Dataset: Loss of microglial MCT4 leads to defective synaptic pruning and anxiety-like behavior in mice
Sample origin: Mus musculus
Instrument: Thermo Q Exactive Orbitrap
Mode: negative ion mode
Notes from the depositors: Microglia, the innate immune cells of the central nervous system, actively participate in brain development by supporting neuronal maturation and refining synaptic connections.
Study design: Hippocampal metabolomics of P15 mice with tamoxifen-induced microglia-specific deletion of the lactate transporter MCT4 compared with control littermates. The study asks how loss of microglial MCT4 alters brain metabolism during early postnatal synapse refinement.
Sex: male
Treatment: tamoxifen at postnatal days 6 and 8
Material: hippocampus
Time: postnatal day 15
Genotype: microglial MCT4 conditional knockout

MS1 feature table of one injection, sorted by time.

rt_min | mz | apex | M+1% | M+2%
1.98 | 323.223 | 8.6e4 | - | -
1.98 | 299.186 | 9.1e3 | - | -
1.98 | 838.559 | 5.7e3 | - | -
1.98 | 161.912 | 4.3e3 | - | -
1.98 | 877.578 | 3.1e3 | - | -
1.99 | 405.268 | 6.5e4 | - | -
1.99 | 383.174 | 2.9e4 | 29 | -
1.99 | 90.008 | 2.5e4 | - | -
1.99 | 108.019 | 1.5e4 | - | -
1.99 | 227.165 | 8.4e3 | - | -
1.99 | 556.304 | 8.1e3 | - | -
1.99 | 435.278 | 7.6e3 | - | -
1.99 | 381.196 | 7.4e3 | - | -
1.99 | 111.019 | 5.7e3 | - | -
1.99 | 421.263 | 5.5e3 | - | -
1.99 | 439.183 | 4.9e3 | - | -
1.99 | 843.586 | 4.4e3 | - | -
1.99 | 359.262 | 4.1e3 | - | -
1.99 | 209.118 | 3.5e3 | - | -
1.99 | 257.139 | 3.3e3 | - | -
1.99 | 468.234 | 3.2e3 | - | -
2.00 | 179.070 | 1.4e4 | - | -
2.00 | 878.497 | 1.4e4 | - | -
2.00 | 489.147 | 6.9e3 | - | -
2.00 | 445.192 | 4.2e3 | - | -
2.00 | 427.181 | 3.7e3 | - | -
2.02 | 285.065 | 5.7e3 | - | -
2.02 | 153.091 | 4.0e3 | - | -
2.02 | 240.058 | 4.1e4 | - | -
2.02 | 241.056 | 3.3e4 | - | -
2.02 | 540.330 | 2.1e4 | 38 | -
2.02 | 838.537 | 5.3e3 | - | -
2.02 | 480.309 | 2.8e3 | - | -
2.03 | 554.346 | 4.9e4 | 30 | -
2.03 | 125.899 | 5.8e3 | - | -
2.03 | 371.244 | 5.6e3 | - | -
2.03 | 243.196 | 5.4e3 | - | -
2.03 | 611.403 | 5.2e3 | 57 | -
2.03 | 843.550 | 4.7e3 | - | -
2.03 | 773.531 | 4.2e3 | - | -
2.03 | 817.535 | 3.7e3 | - | -
2.03 | 521.390 | 3.6e3 | - | -
2.03 | 296.223 | 3.1e3 | - | -
2.03 | 317.160 | 2.9e3 | - | -
2.04 | 503.162 | 8.4e3 | 28 | -
2.04 | 241.181 | 5.4e3 | - | -
2.04 | 792.547 | 4.1e3 | - | -
2.04 | 422.150 | 2.9e3 | - | -
2.05 | 169.122 | 8.2e3 | - | -
2.07 | 487.418 | 8.4e3 | - | -
2.07 | 103.015 | 8.3e3 | - | -
2.07 | 191.107 | 6.0e3 | - | -
2.08 | 473.218 | 3.7e4 | - | -
2.08 | 843.514 | 8.8e3 | - | -
2.08 | 855.502 | 7.8e3 | - | -
2.08 | 211.133 | 2.1e4 | - | -
2.08 | 255.196 | 7.9e3 | - | -
2.08 | 390.286 | 4.5e3 | - | -
2.08 | 768.547 | 4.1e3 | - | -
2.09 | 881.518 | 1.3e4 | - | -
2.09 | 313.238 | 5.0e3 | - | -
2.10 | 92.024 | 8.8e4 | - | -
2.10 | 128.011 | 6.8e3 | - | -
2.10 | 164.082 | 3.4e3 | - | -
2.11 | 375.274 | 4.7e3 | - | -
2.13 | 467.232 | 1.1e4 | - | -
2.13 | 379.244 | 3.9e3 | - | -
2.14 | 762.507 | 6.9e4 | 49 | -
2.14 | 788.522 | 4.9e4 | 50 | -
2.14 | 419.151 | 3.2e4 | 25 | 40
2.14 | 405.304 | 1.6e4 | - | -
2.14 | 427.181 | 6.0e3 | - | -
2.14 | 439.183 | 5.1e3 | - | -
2.14 | 158.071 | 9.1e3 | - | -
2.14 | 201.089 | 6.1e3 | - | -
2.14 | 204.088 | 5.6e3 | - | -
2.14 | 343.267 | 4.8e3 | - | -
2.14 | 174.066 | 3.8e3 | - | -
2.14 | 203.093 | 3.8e3 | - | -
2.14 | 172.070 | 3.4e3 | - | -
2.15 | 597.368 | 4.2e3 | - | -
2.15 | 110.043 | 3.1e3 | - | -
2.16 | 109.022 | 3.4e3 | - | -
2.17 | 295.228 | 1.6e4 | - | -
2.17 | 271.228 | 1.2e4 | - | -
2.17 | 180.032 | 7.9e3 | - | -
2.17 | 409.262 | 4.3e3 | - | -
2.18 | 156.055 | 1.1e4 | - | -
2.18 | 269.212 | 1.1e4 | - | -
2.18 | 223.073 | 8.2e3 | - | -
2.18 | 106.043 | 6.5e3 | - | -
2.18 | 243.100 | 3.5e3 | - | -
2.18 | 127.013 | 3.4e3 | - | -
2.19 | 134.035 | 7.9e4 | - | -
2.19 | 141.019 | 7.7e4 | 6 | -
2.19 | 157.051 | 6.5e4 | 8 | -
2.19 | 132.019 | 5.2e4 | - | -
2.19 | 145.014 | 5.2e4 | - | -
2.19 | 159.030 | 5.1e4 | - | -
2.19 | 144.019 | 4.0e4 | - | -
2.19 | 143.035 | 4.0e4 | - | -
2.19 | 155.035 | 4.0e4 | - | -
2.19 | 170.046 | 3.6e4 | - | -
2.19 | 119.024 | 3.3e4 | - | -
2.19 | 142.015 | 3.1e4 | - | -
2.19 | 156.030 | 3.0e4 | - | -
2.19 | 146.035 | 2.8e4 | - | -
2.19 | 182.046 | 2.5e4 | - | -
2.19 | 389.330 | 2.4e4 | - | -
2.19 | 130.027 | 2.3e4 | - | -
2.19 | 133.998 | 2.2e4 | - | -
2.19 | 186.041 | 2.1e4 | - | -
2.19 | 158.035 | 2.0e4 | - | -
2.19 | 168.030 | 1.9e4 | - | -
2.19 | 128.011 | 1.9e4 | - | -
2.19 | 171.030 | 1.8e4 | - | -
2.19 | 157.014 | 1.8e4 | - | -
2.19 | 198.041 | 1.6e4 | - | -
2.19 | 140.024 | 1.5e4 | - | -
2.19 | 148.014 | 1.5e4 | - | -
2.19 | 175.025 | 1.3e4 | - | -
2.19 | 132.030 | 1.3e4 | - | -
2.19 | 196.062 | 1.3e4 | - | -
2.19 | 144.043 | 1.3e4 | - | -
2.19 | 160.062 | 1.3e4 | - | -
2.19 | 166.015 | 1.3e4 | - | -
2.19 | 133.039 | 1.2e4 | - | -
2.19 | 185.046 | 1.2e4 | - | -
2.19 | 144.030 | 1.2e4 | - | -
2.19 | 121.003 | 1.2e4 | - | -
2.19 | 183.030 | 1.1e4 | - | -
2.19 | 162.041 | 1.1e4 | - | -
2.19 | 212.057 | 1.1e4 | - | -
2.19 | 167.035 | 1.1e4 | - | -
2.19 | 162.030 | 1.1e4 | - | -
2.19 | 129.032 | 1.1e4 | - | -
2.19 | 160.014 | 1.0e4 | - | -
2.19 | 154.027 | 1.0e4 | - | -
2.19 | 165.077 | 9.8e3 | - | -
2.19 | 132.006 | 9.3e3 | - | -
2.19 | 183.067 | 9.1e3 | - | -
2.19 | 164.045 | 8.4e3 | - | -
2.19 | 148.025 | 8.3e3 | - | -
2.19 | 133.059 | 7.7e3 | - | -
2.19 | 155.023 | 7.2e3 | - | -
2.19 | 160.038 | 6.7e3 | - | -
2.19 | 140.045 | 6.7e3 | - | -
2.19 | 210.041 | 6.5e3 | - | -
2.19 | 105.008 | 6.5e3 | - | -
2.19 | 207.042 | 6.3e3 | - | -
2.19 | 156.019 | 6.3e3 | - | -
2.19 | 199.037 | 6.0e3 | - | -
2.19 | 145.998 | 6.0e3 | - | -
2.19 | 178.061 | 5.9e3 | - | -
2.19 | 172.038 | 5.9e3 | - | -
2.19 | 216.088 | 5.9e3 | - | -
2.19 | 197.046 | 5.8e3 | - | -
2.19 | 140.009 | 5.4e3 | - | -
2.19 | 239.068 | 4.5e3 | - | -
2.19 | 191.093 | 4.4e3 | - | -
2.19 | 179.056 | 4.0e3 | - | -
2.19 | 151.061 | 3.7e3 | - | -
2.20 | 99.018 | 8.2e4 | - | -
2.20 | 117.019 | 6.2e4 | - | -
2.20 | 133.014 | 4.2e4 | - | -
2.20 | 94.003 | 3.7e4 | - | -
2.20 | 95.024 | 3.1e4 | - | -
2.20 | 105.044 | 2.8e4 | - | -
2.20 | 123.030 | 2.8e4 | - | -
2.20 | 144.055 | 2.4e4 | - | -
2.20 | 103.016 | 2.2e4 | - | -
2.20 | 198.078 | 2.1e4 | - | -
2.20 | 150.030 | 1.7e4 | - | -
2.20 | 786.507 | 1.7e4 | - | -
2.20 | 121.039 | 1.4e4 | - | -
2.20 | 160.025 | 1.3e4 | - | -
2.20 | 135.019 | 1.2e4 | - | -
2.20 | 197.154 | 1.2e4 | - | -
2.20 | 80.024 | 1.2e4 | - | -
2.20 | 79.029 | 1.1e4 | - | -
2.20 | 104.011 | 1.0e4 | - | -
2.20 | 161.009 | 1.0e4 | - | -
2.20 | 115.013 | 1.0e4 | - | -
2.20 | 107.995 | 1.0e4 | - | -
2.20 | 114.008 | 8.6e3 | - | -
2.20 | 177.041 | 8.6e3 | - | -
2.20 | 199.073 | 8.2e3 | - | -
2.20 | 128.024 | 7.2e3 | - | -
2.20 | 85.003 | 6.9e3 | - | -
2.20 | 169.038 | 6.9e3 | - | -
2.20 | 362.284 | 6.7e3 | - | -
2.20 | 72.992 | 6.5e3 | - | -
2.20 | 109.014 | 6.1e3 | - | -
2.20 | 227.068 | 6.0e3 | - | -
2.20 | 185.057 | 5.9e3 | - | -
2.20 | 129.019 | 5.1e3 | - | -
2.20 | 119.043 | 5.0e3 | - | -
2.20 | 201.052 | 4.7e3 | - | -
2.20 | 199.061 | 4.5e3 | - | -
2.21 | 130.040 | 1.0e5 | 8 | 12
2.21 | 171.066 | 4.0e4 | - | -
2.21 | 161.046 | 3.5e4 | - | -
2.21 | 148.050 | 2.7e4 | - | -
2.21 | 158.046 | 2.7e4 | - | -
2.21 | 149.046 | 2.6e4 | - | -
2.21 | 184.062 | 2.4e4 | - | -
2.21 | 121.014 | 1.6e4 | - | -
2.21 | 175.061 | 1.6e4 | - | -
2.21 | 169.051 | 1.4e4 | - | -
2.21 | 185.082 | 1.2e4 | - | -
2.21 | 174.077 | 1.2e4 | - | -
2.21 | 212.093 | 1.1e4 | - | -
2.21 | 162.066 | 1.1e4 | - | -
2.21 | 211.073 | 1.0e4 | - | -
2.21 | 146.022 | 8.3e3 | - | -
2.21 | 181.051 | 7.8e3 | - | -
2.21 | 239.105 | 6.8e3 | - | -
2.21 | 121.059 | 6.2e3 | - | -
2.21 | 119.047 | 6.1e3 | - | -
2.21 | 135.055 | 6.0e3 | - | -
2.21 | 229.084 | 4.6e3 | - | -
2.21 | 216.052 | 4.5e3 | - | -
2.21 | 208.062 | 4.1e3 | - | -
2.21 | 164.082 | 3.7e3 | - | -
2.21 | 169.014 | 1.2e4 | - | -
2.21 | 194.046 | 8.2e3 | - | -
2.21 | 225.052 | 7.2e3 | - | -
2.21 | 214.073 | 7.0e3 | - | -
2.21 | 154.040 | 5.2e3 | - | -
2.21 | 170.010 | 5.0e3 | - | -
2.21 | 176.045 | 4.8e3 | - | -
2.21 | 135.038 | 4.4e3 | - | -
2.21 | 170.035 | 3.9e3 | - | -
2.21 | 211.037 | 3.8e3 | - | -
2.21 | 122.011 | 3.6e3 | - | -
2.22 | 185.154 | 3.2e4 | - | -
2.22 | 183.041 | 9.1e3 | - | -
2.22 | 367.224 | 8.6e3 | - | -
2.22 | 421.298 | 6.7e3 | - | -
2.22 | 187.073 | 6.3e3 | - | -
2.22 | 284.267 | 4.8e3 | - | -
2.22 | 129.044 | 4.0e3 | - | -
2.23 | 297.243 | 2.5e4 | - | -
2.23 | 451.291 | 7.9e3 | - | -
2.23 | 152.045 | 5.7e3 | - | -
2.24 | 165.040 | 9.8e4 | - | -
2.24 | 197.057 | 1.2e4 | - | -
2.24 | 195.042 | 9.2e3 | - | -
2.24 | 174.030 | 6.5e3 | - | -
2.24 | 115.029 | 5.4e3 | - | -
2.24 | 237.053 | 4.0e3 | - | -
2.25 | 149.009 | 1.7e4 | - | -
2.25 | 406.306 | 4.5e3 | - | -
2.26 | 883.533 | 9.8e4 | 52 | 18
2.26 | 407.265 | 7.3e4 | 25 | -
2.26 | 857.518 | 4.4e4 | 47 | 14
2.26 | 343.170 | 1.5e4 | - | -
2.26 | 521.391 | 6.6e3 | - | -
2.26 | 611.328 | 6.5e3 | - | -
2.26 | 100.998 | 7.1e4 | - | -
2.26 | 65.013 | 5.0e4 | - | -
2.26 | 69.008 | 5.0e4 | - | -
2.26 | 104.024 | 4.8e4 | - | -
2.26 | 66.008 | 4.0e4 | - | -
2.26 | 102.008 | 3.1e4 | - | -
2.26 | 107.011 | 3.0e4 | - | -
2.26 | 174.041 | 2.7e4 | - | -
2.26 | 163.025 | 2.4e4 | - | -
2.26 | 150.066 | 2.3e4 | - | -
2.26 | 109.003 | 2.2e4 | - | -
2.26 | 138.030 | 2.1e4 | - | -
2.26 | 142.040 | 2.0e4 | - | -
2.26 | 172.025 | 1.7e4 | - | -
2.26 | 98.034 | 1.6e4 | - | -
2.26 | 121.027 | 1.4e4 | - | -
2.26 | 151.025 | 1.3e4 | - | -
2.26 | 200.057 | 1.2e4 | - | -
2.26 | 79.016 | 1.2e4 | - | -
2.26 | 82.016 | 1.1e4 | - | -
2.26 | 99.990 | 1.1e4 | - | -
2.26 | 75.007 | 1.1e4 | - | -
2.26 | 67.029 | 1.0e4 | - | -
2.26 | 189.041 | 1.0e4 | - | -
2.26 | 187.025 | 9.1e3 | - | -
2.26 | 105.032 | 8.2e3 | - | -
2.26 | 100.014 | 8.0e3 | - | -
2.26 | 126.029 | 7.6e3 | - | -
2.26 | 209.057 | 7.5e3 | - | -
2.26 | 148.062 | 7.2e3 | - | -
2.26 | 121.022 | 7.0e3 | - | -
2.26 | 202.036 | 6.9e3 | - | -
2.26 | 139.025 | 6.9e3 | - | -
2.26 | 237.089 | 6.9e3 | - | -
2.26 | 123.006 | 6.3e3 | - | -
2.26 | 252.100 | 6.2e3 | - | -
2.26 | 191.057 | 5.8e3 | - | -
2.26 | 105.019 | 5.2e3 | - | -
2.26 | 167.020 | 4.9e3 | - | -
2.26 | 173.033 | 4.5e3 | - | -
2.26 | 792.549 | 3.8e3 | - | -
2.26 | 200.021 | 3.7e3 | - | -
2.26 | 193.072 | 3.5e3 | - | -
2.27 | 93.008 | 1.0e5 | - | -
2.27 | 124.014 | 1.0e5 | - | -
2.27 | 116.024 | 6.9e4 | 8 | -
2.27 | 118.040 | 6.7e4 | - | -
2.27 | 118.003 | 6.4e4 | - | -
2.27 | 97.003 | 4.0e4 | - | -
2.27 | 80.000 | 4.0e4 | - | -
2.27 | 107.024 | 3.7e4 | - | -
2.27 | 136.050 | 3.1e4 | - | -
2.27 | 172.062 | 3.1e4 | - | -
2.27 | 65.997 | 2.9e4 | - | -
2.27 | 89.013 | 2.7e4 | - | -
2.27 | 82.039 | 2.7e4 | - | -
2.27 | 103.016 | 2.6e4 | - | -
2.27 | 163.061 | 2.6e4 | - | -
2.27 | 110.034 | 2.4e4 | - | -
2.27 | 68.013 | 2.4e4 | - | -
2.27 | 136.014 | 2.2e4 | - | -
2.27 | 146.046 | 1.9e4 | - | -
2.27 | 98.023 | 1.8e4 | - | -
2.27 | 123.019 | 1.8e4 | - | -
2.27 | 111.018 | 1.6e4 | - | -
2.27 | 188.057 | 1.6e4 | - | -
2.27 | 131.011 | 1.5e4 | - | -
2.27 | 96.008 | 1.5e4 | - | -
2.27 | 184.025 | 1.4e4 | - | -
2.27 | 200.093 | 1.3e4 | - | -
2.27 | 160.050 | 1.2e4 | - | -
2.27 | 98.011 | 1.1e4 | - | -
2.27 | 213.052 | 1.0e4 | - | -
2.27 | 158.010 | 1.0e4 | - | -
2.27 | 96.019 | 9.2e3 | - | -
2.27 | 202.073 | 9.1e3 | - | -
2.27 | 146.054 | 9.1e3 | - | -
2.27 | 109.998 | 8.2e3 | - | -
2.27 | 162.077 | 7.5e3 | - | -
2.27 | 190.072 | 7.4e3 | - | -
2.27 | 190.036 | 7.1e3 | - | -
2.27 | 176.057 | 6.7e3 | - | -
2.27 | 77.013 | 6.7e3 | - | -
2.27 | 221.057 | 6.7e3 | - | -
2.27 | 158.022 | 6.5e3 | - | -
2.27 | 100.002 | 6.5e3 | - | -
2.27 | 214.036 | 6.2e3 | - | -
2.27 | 196.025 | 5.5e3 | - | -
2.27 | 113.034 | 5.1e3 | - | -
2.27 | 238.084 | 3.7e3 | - | -
2.28 | 468.289 | 8.7e4 | - | -
2.28 | 445.238 | 6.4e4 | - | -
2.28 | 425.185 | 6.2e4 | 27 | -
2.28 | 470.260 | 4.9e4 | 23 | -
2.28 | 403.288 | 4.9e4 | 25 | -
2.28 | 341.174 | 4.4e4 | 15 | -
2.28 | 377.299 | 3.4e4 | - | -
2.28 | 121.028 | 3.1e4 | - | -
2.28 | 389.274 | 2.6e4 | 26 | -
2.28 | 361.278 | 2.5e4 | - | -
2.28 | 469.283 | 1.9e4 | - | -
2.28 | 213.089 | 1.5e4 | - | -
2.28 | 373.277 | 1.0e4 | - | -
2.28 | 614.357 | 8.5e3 | - | -
2.28 | 375.318 | 8.0e3 | - | -
2.28 | 347.262 | 6.4e3 | - | -
2.28 | 245.103 | 6.3e3 | - | -
2.28 | 381.260 | 6.0e3 | - | -
2.28 | 580.360 | 5.2e3 | - | -
2.28 | 379.243 | 5.0e3 | - | -
2.28 | 679.548 | 4.7e3 | - | -
2.28 | 125.899 | 4.6e3 | - | -
2.28 | 149.993 | 4.2e3 | - | -
2.28 | 279.233 | 4.1e3 | - | -
2.28 | 97.578 | 4.0e3 | - | -
2.28 | 417.267 | 3.8e3 | - | -
2.28 | 521.219 | 3.3e3 | - | -
2.29 | 363.184 | 1.2e4 | - | -
2.29 | 295.228 | 6.8e3 | - | -
2.29 | 404.328 | 4.0e3 | - | -
2.30 | 201.052 | 3.8e3 | - | -
2.31 | 362.281 | 4.3e3 | - | -
2.32 | 188.093 | 7.7e3 | - | -
2.32 | 227.104 | 6.9e3 | - | -
2.32 | 389.097 | 3.1e3 | - | -
2.32 | 132.055 | 9.5e4 | - | -
2.32 | 133.051 | 9.3e4 | 8 | -
2.32 | 120.055 | 8.4e4 | - | -
2.32 | 91.029 | 8.3e4 | - | -
2.32 | 109.039 | 7.4e4 | - | -
2.32 | 121.051 | 6.0e4 | - | -
2.32 | 124.050 | 5.9e4 | - | -
2.32 | 159.066 | 4.1e4 | 12 | -
2.32 | 147.066 | 4.0e4 | - | -
2.32 | 186.078 | 3.0e4 | - | -
2.32 | 82.028 | 2.7e4 | - | -
2.32 | 96.055 | 2.2e4 | - | -
2.32 | 119.035 | 2.2e4 | - | -
2.32 | 138.066 | 1.9e4 | - | -
2.32 | 146.071 | 1.9e4 | - | -
2.32 | 173.082 | 1.9e4 | - | -
